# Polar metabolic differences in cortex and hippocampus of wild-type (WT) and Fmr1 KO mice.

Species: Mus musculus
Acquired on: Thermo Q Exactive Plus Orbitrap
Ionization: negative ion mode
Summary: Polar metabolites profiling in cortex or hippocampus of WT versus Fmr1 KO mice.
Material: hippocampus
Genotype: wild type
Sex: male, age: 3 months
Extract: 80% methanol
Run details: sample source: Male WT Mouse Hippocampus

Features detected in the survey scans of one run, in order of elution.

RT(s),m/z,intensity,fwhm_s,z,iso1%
403,90.026,3.4e5,14,-,-
403,108.019,1.5e5,26,-,-
403,345.023,9.3e4,18,1,6
403,213.000,4.3e4,16,-,-
403,304.067,1.0e5,19,-,-
403,456.101,4.7e4,19,-,-
405,165.076,3.0e5,19,-,-
406,85.028,2.7e5,9,-,-
406,294.993,1.9e5,29,-,-
406,372.971,1.3e5,29,-,-
406,131.034,6.5e4,19,-,-
406,117.054,4.3e4,33,-,-
406,147.066,4.2e4,14,-,-
407,142.997,4.4e5,7,-,-
407,116.927,5.4e4,68,-,-
409,133.051,4.7e4,13,-,-
409,107.024,4.0e4,9,-,-
410,101.023,1.8e5,45,-,-
410,151.060,1.4e5,7,-,-
410,196.074,8.9e4,43,-,-
410,219.098,5.2e4,33,-,-
412,87.007,2.1e5,43,-,-
412,118.040,6.9e4,13,-,-
412,150.041,6.7e4,19,-,-
412,105.045,6.6e4,13,-,-
412,130.040,5.9e4,13,-,-
412,134.035,5.7e4,12,-,-
412,173.957,4.8e4,48,-,-
412,365.090,4.5e4,13,-,-
412,74.992,4.3e4,39,-,-
412,150.066,4.1e4,13,-,-
413,347.026,8.7e4,43,-,-
413,192.087,8.0e4,19,-,-
413,198.954,6.7e4,104,-,-
413,293.997,6.5e4,23,-,-
413,302.136,5.5e4,23,-,-
413,93.016,4.7e4,127,-,-
415,152.001,1.5e5,19,-,-
415,189.076,9.8e4,33,-,-
415,187.108,9.6e4,20,-,-
415,89.020,5.4e4,9,-,-
415,485.141,5.0e4,13,1,33
415,204.087,4.7e4,22,-,-
415,272.089,4.5e4,39,-,-
416,111.008,2.7e5,23,-,-
416,122.975,1.3e5,87,-,-
416,218.022,7.8e4,19,-,-
416,433.194,6.1e4,32,1,33
417,383.123,4.2e5,11,1,19
417,172.957,3.7e5,61,-,-
417,121.028,3.1e5,13,-,-
417,154.946,2.0e5,59,-,-
417,225.055,1.5e5,27,1,9
417,259.130,9.9e4,22,1,7
417,168.077,9.4e4,19,-,-
417,405.105,9.1e4,13,1,20
417,119.049,8.2e4,13,-,-
417,216.087,8.1e4,24,-,-
417,242.041,7.2e4,18,1,7
417,232.924,7.1e4,19,-,-
417,809.123,6.3e4,30,-,-
417,392.168,4.6e4,28,1,20
417,245.151,4.3e4,13,-,-
417,217.119,4.2e4,19,-,-
418,399.097,1.2e5,13,-,-
418,421.079,5.4e4,14,1,17
419,90.026,3.8e5,59,-,-
419,202.048,3.8e5,20,-,-
419,99.007,2.9e5,14,-,-
419,87.007,2.7e5,20,-,-
419,354.032,2.7e5,14,1,13
419,117.018,2.2e5,89,-,-
419,391.155,9.4e4,16,1,19
419,302.055,8.0e4,16,-,-
419,89.020,6.8e4,7,-,-
419,154.086,5.9e4,62,-,-
419,144.001,5.4e4,24,-,-
419,278.088,5.0e4,18,-,-
420,149.044,2.9e5,20,-,-
420,163.039,1.1e5,19,-,-
420,216.099,6.0e4,17,-,-
420,175.024,6.0e4,56,-,-
420,367.118,5.5e4,26,-,-
420,140.985,4.7e4,45,-,-
421,333.012,6.6e4,14,1,12
422,109.039,4.1e5,7,-,-
422,132.056,3.7e5,9,-,-
422,145.051,3.0e5,6,-,-
422,403.556,2.7e5,34,2,30
422,105.018,2.6e5,20,-,-
422,83.024,2.6e5,7,-,-
422,91.029,2.0e5,6,-,-
422,808.120,1.8e5,33,-,-
422,148.051,1.7e5,4,-,-
422,122.035,1.7e5,6,-,-
422,92.024,1.6e5,6,-,-
422,120.056,1.6e5,6,-,-
422,131.035,1.5e5,7,-,-
422,354.083,1.5e5,17,-,-
422,163.062,1.5e5,6,-,-
422,157.051,1.5e5,6,-,-
422,136.051,1.5e5,6,-,-
422,134.035,1.4e5,6,-,-
422,133.051,1.4e5,4,-,-
422,121.051,1.4e5,9,-,-
422,105.045,1.4e5,6,-,-
422,82.040,1.2e5,6,-,-
422,147.067,1.0e5,4,-,-
422,130.040,1.0e5,10,-,-
422,118.040,9.8e4,9,-,-
422,186.078,9.7e4,9,-,-
422,150.066,9.6e4,9,-,-
422,123.055,9.2e4,10,-,-
422,124.050,8.3e4,6,-,-
422,175.061,7.8e4,32,-,-
422,162.066,7.5e4,9,-,-
422,145.061,7.4e4,30,-,-
422,138.022,7.4e4,14,-,-
422,544.229,6.7e4,13,-,-
422,401.157,6.6e4,18,-,-
422,141.066,6.2e4,22,-,-
422,93.008,5.2e4,6,-,-
422,300.040,5.1e4,28,-,-
422,203.051,4.8e4,19,-,-
422,190.072,4.7e4,20,-,-
422,86.023,4.6e4,17,-,-
422,198.078,4.6e4,7,-,-
422,146.071,4.4e4,6,-,-
422,154.061,4.2e4,17,-,-
423,212.023,3.8e5,16,-,-
423,351.074,1.1e5,14,-,-
423,372.094,8.4e4,14,-,-
423,140.071,6.0e4,104,-,-
425,341.172,3.1e5,15,1,20
425,129.091,2.7e5,23,1,12
425,205.071,6.6e4,17,-,-
425,311.116,4.2e4,10,-,-
426,143.107,3.7e5,13,-,-
426,121.028,3.5e5,17,-,-
426,175.072,1.6e5,23,-,-
426,254.698,8.3e4,27,-,-
426,429.151,6.3e4,43,-,-
426,213.078,6.1e4,147,-,-
426,304.080,6.0e4,16,-,-
426,124.006,5.6e4,37,-,-
426,363.154,5.2e4,16,1,17
426,196.028,4.1e4,29,-,-
426,246.109,4.7e4,24,-,-
428,348.087,1.9e5,20,1,22
428,111.019,1.6e5,10,-,-
428,159.076,1.3e5,14,-,-
428,244.130,6.8e4,17,1,8
428,295.084,1.0e5,13,1,12
429,378.105,1.0e5,22,1,21
429,146.081,9.5e4,20,-,-
430,222.098,3.2e5,20,-,-
430,73.028,1.7e5,27,-,-
430,189.040,1.1e5,19,-,-
430,205.082,1.1e5,22,-,-
430,283.068,8.5e4,17,-,-
430,262.130,6.7e4,13,-,-
431,245.114,1.8e5,27,1,16
431,396.116,4.7e4,20,-,-
432,129.091,2.8e5,7,-,-
432,215.056,1.0e5,22,-,-
432,144.102,9.6e4,20,-,-
432,160.097,7.6e4,19,-,-
432,225.038,5.6e4,11,-,-
432,141.016,4.7e4,17,-,-
432,132.065,4.6e4,23,-,-
433,203.092,6.8e4,29,-,-
433,240.051,4.6e4,16,1,10
433,241.094,4.5e4,21,-,-
435,132.029,8.4e4,30,-,-
435,135.033,5.7e4,9,-,-
435,118.040,5.5e4,7,-,-
435,135.023,4.4e4,6,-,-
435,206.103,4.0e4,11,-,-
436,116.070,3.9e5,9,-,-
436,143.107,3.4e5,14,-,-
436,182.996,1.7e5,35,-,-
436,733.187,7.3e4,13,-,-
436,89.020,4.6e4,6,-,-
438,755.168,4.9e4,19,-,-
438,305.081,2.5e5,14,1,11
439,327.057,3.4e5,20,-,-
439,167.012,8.4e4,22,-,-
439,135.023,6.4e4,9,-,-
440,164.038,1.1e5,22,-,-
442,353.090,4.1e4,14,-,-
443,75.007,2.6e5,25,-,-
443,279.053,1.9e5,13,-,-
443,335.043,9.2e4,14,-,-
443,334.992,6.1e4,18,-,-
443,82.040,5.2e4,19,-,-
443,278.057,5.0e4,12,-,-
445,134.046,3.8e5,29,-,-
445,239.003,2.0e5,20,-,-
445,96.968,1.5e5,13,-,-
445,145.051,1.2e5,7,-,-
445,165.018,7.6e4,75,-,-
445,135.024,6.5e4,7,-,-
445,238.007,6.1e4,17,-,-
445,89.020,5.4e4,10,-,-
445,74.992,4.7e4,46,-,-
445,394.958,4.2e4,14,-,-
445,594.063,4.4e5,18,-,-
445,243.062,5.3e4,20,-,-
446,285.536,3.2e5,20,2,19
446,437.026,3.2e5,23,1,14
446,323.079,3.1e5,14,1,12
446,316.981,1.6e5,14,1,11
446,372.971,7.7e4,24,-,-
446,135.034,6.2e4,9,-,-
446,89.026,6.1e4,17,-,-
446,322.083,8.3e4,14,-,-
448,116.070,3.9e5,6,-,-
448,117.018,3.1e5,40,-,-
448,595.067,9.1e4,16,-,-
448,610.037,6.2e4,19,-,-
448,572.127,5.9e4,20,-,-
449,435.055,2.7e5,12,1,17
449,616.045,6.9e4,16,-,-
449,389.066,5.7e4,10,-,-
449,185.117,5.2e4,151,-,-
449,201.076,5.2e4,32,-,-
449,345.023,4.3e4,13,-,-
449,160.061,4.1e4,26,-,-
449,491.094,1.4e5,9,1,17
449,437.070,7.6e4,13,-,-
449,572.117,5.3e4,13,-,-
449,379.069,4.9e4,19,1,14
451,152.995,2.6e5,16,-,-
451,128.034,2.0e5,6,-,-
451,265.148,8.2e4,28,-,-
451,153.091,5.2e4,140,-,-
451,135.035,4.9e4,6,-,-
451,103.998,4.0e4,48,-,-
451,305.045,2.4e5,23,1,15
451,267.025,1.0e5,12,-,-
451,413.072,8.4e4,10,-,-
452,189.003,3.6e5,29,1,7
452,155.107,4.5e4,140,-,-
452,536.139,4.4e4,14,-,-
452,245.030,8.3e4,16,-,-
452,401.013,5.5e4,12,1,14
453,167.020,4.1e5,16,1,6
453,121.028,2.9e5,25,-,-
453,87.007,2.8e5,22,-,-
453,199.001,1.7e5,19,-,-
453,78.958,1.7e5,7,-,-
453,403.028,7.2e4,10,1,9
453,89.020,5.1e4,7,-,-
454,240.118,5.1e4,10,-,-
455,128.034,2.2e5,6,-,-
455,166.974,1.1e5,17,-,-
455,276.979,5.6e4,12,-,-
456,239.115,4.0e5,14,-,-
456,253.093,2.2e5,17,-,-
456,554.150,1.6e5,12,1,22
456,154.017,9.0e4,15,-,-
456,90.970,8.7e4,101,-,-
456,191.055,6.8e4,15,-,-
456,788.091,4.7e4,14,-,-
456,358.126,4.0e4,37,-,-
458,307.067,3.5e5,13,-,-
458,252.066,2.5e5,21,-,-
458,320.092,1.8e5,16,1,12
458,161.008,1.1e5,26,-,-
458,211.039,9.8e4,23,-,-
458,321.049,7.3e4,23,-,-
458,203.053,6.4e4,12,-,-
458,348.087,4.2e5,23,1,15
459,325.095,2.5e5,13,1,13
459,376.136,1.3e5,17,-,-
459,324.099,6.5e4,14,-,-
460,363.023,6.1e4,10,-,-
461,107.035,2.5e5,7,-,-
461,132.056,1.5e5,7,-,-
461,120.056,9.3e4,9,-,-
461,157.051,7.2e4,7,-,-
461,118.040,7.1e4,7,-,-
461,133.051,6.4e4,4,-,-
461,121.051,5.9e4,7,-,-
461,105.045,5.5e4,6,-,-
461,147.067,4.7e4,6,-,-
461,73.792,4.5e4,7,-,-
462,83.024,1.8e5,6,-,-
462,145.051,1.3e5,7,-,-
462,91.029,1.1e5,7,-,-
462,148.051,1.0e5,6,-,-
462,130.040,8.7e4,7,-,-
462,136.051,7.9e4,6,-,-
462,192.988,7.7e4,13,-,-
462,134.035,7.3e4,7,-,-
462,92.024,7.2e4,6,-,-
462,686.100,6.9e4,14,1,34
462,122.035,6.8e4,6,-,-
462,95.024,4.9e4,6,-,-
462,162.066,4.9e4,6,-,-
464,257.819,8.1e4,7,-,-
464,402.071,4.5e4,10,-,-
465,78.958,4.0e5,10,-,-
465,381.085,1.7e5,16,-,-
465,255.822,8.0e4,6,-,-
465,369.121,7.6e4,16,-,-
465,208.934,6.5e4,11,-,-
465,263.041,5.5e4,19,-,-
465,508.110,5.0e4,16,-,-
465,175.115,4.7e4,150,-,-
465,364.119,4.2e4,15,-,-
465,396.095,7.6e4,14,-,-
466,85.028,4.6e5,16,-,-
466,189.087,3.6e5,17,1,8
466,80.964,1.9e5,24,-,-
466,482.115,4.4e4,11,-,-
467,666.123,1.2e5,20,-,-
467,497.168,1.1e5,11,-,-
467,399.095,6.8e4,14,-,-
468,118.050,4.3e5,7,-,-
468,96.968,2.6e5,23,-,-
468,110.975,1.4e5,19,-,-
468,371.137,1.4e5,16,-,-
468,366.057,1.0e5,11,-,-
468,171.077,5.0e4,16,-,-
468,599.195,4.6e4,10,-,-
468,368.054,4.2e4,10,-,-
468,498.164,3.7e5,11,1,17
468,383.052,2.3e5,29,-,-
468,355.105,1.2e5,10,1,19
468,255.032,8.2e4,17,-,-
468,285.046,7.1e4,16,-,-
469,71.012,3.6e5,11,-,-
469,331.555,2.4e5,18,1,8
469,565.202,2.0e5,13,-,-
469,230.067,2.0e5,20,-,-
469,420.082,2.0e5,13,-,-
469,132.867,1.9e5,34,-,-
469,500.126,1.9e5,13,1,23
469,326.065,1.5e5,12,1,13
469,498.111,1.1e5,17,-,-
469,134.864,1.1e5,38,-,-
469,428.145,7.5e4,11,-,-
469,73.792,6.1e4,13,-,-
469,170.832,5.3e4,20,-,-
469,380.091,4.2e4,21,-,-
470,245.078,1.0e5,16,-,-
470,259.094,6.3e4,17,-,-
470,264.055,5.8e4,16,-,-
470,427.126,4.0e4,13,-,-
471,429.142,2.7e5,11,1,14
471,379.101,1.7e5,20,-,-
471,166.043,9.1e4,33,-,-
471,229.001,5.6e4,3,-,-
471,370.014,5.3e4,7,-,-
471,274.177,5.0e4,16,-,-
471,457.101,4.8e4,11,-,-
471,467.056,4.5e4,17,-,-
471,413.111,6.0e4,9,-,-
471,566.205,4.9e4,12,-,-
471,311.107,4.5e4,9,-,-
472,117.018,3.6e5,6,-,-
472,134.894,1.9e5,20,-,-
472,288.120,1.7e5,21,-,-
472,625.191,1.2e5,10,-,-
472,98.060,1.1e5,16,-,-
472,332.057,7.8e4,10,-,-
472,334.095,5.8e4,10,-,-
472,175.061,4.8e4,10,-,-
472,146.045,4.7e4,9,-,-
472,100.039,4.4e4,9,-,-
472,77.025,4.0e4,10,-,-
472,556.169,3.2e5,10,1,20
472,272.944,3.2e5,14,-,-
472,253.131,2.9e5,18,-,-
472,412.072,8.4e4,11,-,-
472,454.101,4.2e4,13,-,-
474,439.090,1.5e5,13,-,-
474,388.025,1.3e5,9,1,17
474,248.071,7.3e4,18,-,-
474,344.076,7.2e4,7,-,-
474,187.061,5.7e4,17,-,-
474,518.137,4.7e4,13,-,-
474,487.148,3.2e5,13,1,23
474,548.184,4.2e4,14,-,-
475,270.946,3.5e5,13,-,-
475,119.034,2.3e5,18,-,-
475,78.917,2.2e5,24,-,-
475,390.023,1.9e5,9,-,-
475,226.984,1.7e5,21,-,-
475,220.082,1.2e5,14,-,-
475,428.109,1.0e5,20,1,20
475,486.152,8.2e4,13,-,-
475,315.023,7.5e4,21,-,-
475,243.027,7.2e4,10,-,-
475,555.173,7.1e4,11,-,-
475,190.050,6.0e4,14,-,-
475,94.028,5.5e4,49,-,-
475,72.797,4.2e4,6,-,-
475,257.099,1.7e5,20,-,-
